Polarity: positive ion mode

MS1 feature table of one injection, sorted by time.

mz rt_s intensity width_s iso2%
496.481 924 3.4e1 3 -
538.533 925 4.7e1 22 -
508.478 925 3.3e1 5 -
549.516 925 2.2e1 3 -
182.193 925 1.7e1 4 -
385.287 925 1.5e1 4 -
295.895 925 1.4e1 5 -
629.580 925 1.2e1 6 -
437.379 925 9.1e0 3 -
453.793 925 3.6e1 8 -
138.979 925 3.0e1 8 -
167.988 925 2.2e1 11 -
456.445 925 1.3e1 5 -
928.227 925 1.0e1 5 -
747.529 925 8.1e0 3 -
590.567 926 3.5e1 5 -
284.913 926 3.4e1 14 -
551.530 926 3.0e1 6 -
109.524 926 1.2e1 3 -
583.587 926 1.0e1 4 -
566.564 926 4.3e1 6 -
664.644 926 2.3e1 7 -
507.266 926 2.2e1 9 -
525.523 926 2.2e1 6 -
156.991 926 1.6e1 4 -
111.279 926 1.0e1 5 -
524.510 927 4.1e1 5 -
604.566 927 3.5e1 5 -
616.567 927 3.0e1 5 -
553.540 927 2.4e1 3 -
652.665 927 2.2e1 5 -
473.340 927 1.1e1 4 -
552.550 927 4.1e1 3 -
534.499 927 4.0e1 24 -
624.650 927 2.9e1 4 -
124.965 927 1.7e1 4 -
617.582 927 1.4e1 4 -
224.985 927 1.2e1 6 -
145.957 928 4.7e1 13 -
568.578 928 3.2e1 5 -
648.642 928 2.7e1 5 -
674.646 928 2.1e1 5 -
628.573 928 2.1e1 4 -
565.550 928 2.0e1 5 -
644.600 928 1.7e1 5 -
639.161 928 1.6e1 2 -
109.517 928 1.1e1 5 -
124.087 928 1.0e1 5 -
142.990 929 3.6e1 12 -
602.562 929 3.4e1 6 -
125.975 929 1.3e1 2 -
645.614 929 9.8e0 3 -
622.622 929 3.9e1 8 -
624.635 929 3.1e1 4 -
607.599 929 2.4e1 7 -
555.576 929 1.5e1 4 -
716.189 929 1.4e1 5 -
510.499 930 4.1e1 18 -
634.621 930 3.9e1 2 -
512.513 930 3.2e1 12 -
637.638 930 2.2e1 5 -
570.477 930 1.6e1 4 -
158.987 930 1.3e1 4 -
653.691 930 9.4e0 4 -
453.783 930 3.8e1 5 -
532.483 930 1.8e1 3 -
101.964 930 1.2e1 6 -
691.662 930 1.1e1 4 -
524.519 931 4.5e1 10 -
223.990 931 4.5e1 11 -
579.567 931 2.8e1 4 -
183.969 931 1.4e1 9 -
258.904 931 9.1e0 2 -
507.472 931 8.4e0 4 -
608.603 931 4.9e1 9 -
554.558 931 3.7e1 23 -
523.496 931 2.6e1 5 -
530.486 931 1.8e1 5 -
562.525 932 4.4e1 5 -
672.627 932 2.3e1 4 -
537.520 932 2.2e1 6 -
494.806 932 1.8e1 4 -
228.208 932 1.0e1 3 -
634.631 932 3.7e1 4 -
539.530 932 2.7e1 7 -
553.549 932 2.7e1 5 -
113.966 932 2.4e1 7 -
401.290 932 2.2e1 11 -
617.569 932 2.0e1 5 -
516.444 932 1.1e1 4 -
385.285 932 1.0e1 4 -
542.439 932 1.0e1 5 -
165.989 933 3.3e1 5 -
520.475 933 2.7e1 7 -
100.958 933 2.1e1 7 -
136.020 933 7.1e0 4 -
562.533 933 4.1e1 16 -
582.586 933 3.5e1 5 -
546.497 933 2.6e1 5 -
569.583 933 2.0e1 9 -
559.503 933 1.2e1 5 -
223.986 934 4.7e1 12 -
590.558 934 4.3e1 6 -
526.520 934 3.9e1 4 -
560.519 934 3.5e1 8 -
163.996 934 1.0e1 8 -
355.276 934 1.0e1 4 -
146.982 934 3.4e1 4 -
646.616 934 3.1e1 6 -
631.590 934 2.0e1 7 -
548.507 935 3.8e1 5 -
117.962 935 1.9e1 7 -
391.295 935 1.2e1 3 -
591.554 935 2.7e1 3 -
663.668 935 1.8e1 4 -
573.503 935 1.3e1 4 -
335.278 935 1.0e1 4 -
125.975 935 6.1e0 6 -
101.008 936 2.5e1 6 -
504.432 936 1.8e1 5 -
661.628 936 1.6e1 5 -
633.621 936 1.5e1 8 -
715.187 936 1.5e1 7 -
496.474 936 2.8e1 6 -
575.528 936 1.9e1 5 -
514.529 936 1.7e1 9 -
597.605 936 1.5e1 4 -
625.632 936 1.4e1 6 -
588.535 937 3.5e1 6 -
555.566 937 2.0e1 11 -
201.979 937 8.1e0 5 -
621.611 937 2.5e1 5 -
644.605 937 2.3e1 4 -
557.459 937 1.4e1 3 -
712.667 937 1.2e1 5 -
578.563 938 5.2e1 17 -
112.087 938 1.6e1 5 -
677.665 938 1.6e1 6 -
103.956 938 1.6e1 8 -
490.420 938 1.4e1 5 -
286.905 938 1.2e1 3 -
141.956 938 4.7e1 8 -
596.613 938 3.6e1 10 -
607.595 938 2.8e1 4 -
619.609 938 2.1e1 4 -
408.350 938 1.8e1 4 -
527.545 938 1.7e1 5 -
693.715 938 9.1e0 3 -
526.529 939 4.0e1 5 -
648.631 939 3.1e1 6 -
547.499 939 2.3e1 3 -
497.479 939 1.7e1 4 -
113.519 939 1.4e1 8 -
638.652 939 3.4e1 9 -
508.475 939 3.0e1 4 -
662.650 939 3.0e1 3 -
541.519 939 2.3e1 4 -
528.561 939 1.3e1 4 -
706.714 939 1.2e1 5 -
101.963 939 1.2e1 6 -
146.984 940 3.6e1 6 -
113.964 940 1.8e1 7 -
672.656 940 1.8e1 3 -
487.356 940 1.6e1 3 -
627.538 940 1.2e1 4 -
592.582 940 4.7e1 7 -
574.529 940 3.7e1 11 -
692.691 940 2.1e1 4 -
500.508 940 1.5e1 5 -
568.568 941 4.2e1 4 -
565.542 941 3.1e1 7 -
512.513 941 3.1e1 4 -
686.649 941 1.9e1 7 -
700.665 941 1.5e1 3 -
167.988 941 1.5e1 10 -
694.700 941 1.3e1 5 -
109.518 941 9.1e0 8 -
621.595 941 2.8e1 4 -
542.553 941 2.6e1 6 -
617.573 941 1.8e1 5 -
554.559 942 4.9e1 9 -
591.559 942 3.1e1 7 -
676.647 942 2.6e1 5 -
649.624 942 2.1e1 11 -
928.231 942 1.4e1 5 -
578.569 942 5.1e1 3 -
496.485 942 3.2e1 7 -
630.597 942 3.1e1 7 -
595.589 942 2.6e1 5 -
644.611 942 2.5e1 4 -
117.958 942 1.9e1 4 -
337.271 942 1.4e1 5 -
223.993 943 4.2e1 3 -
648.641 943 4.1e1 4 -
563.531 943 2.9e1 13 -
357.258 943 2.3e1 13 -
138.978 943 2.2e1 10 -
715.170 943 1.8e1 6 -
114.015 943 1.8e1 12 -
430.405 943 1.4e1 5 -
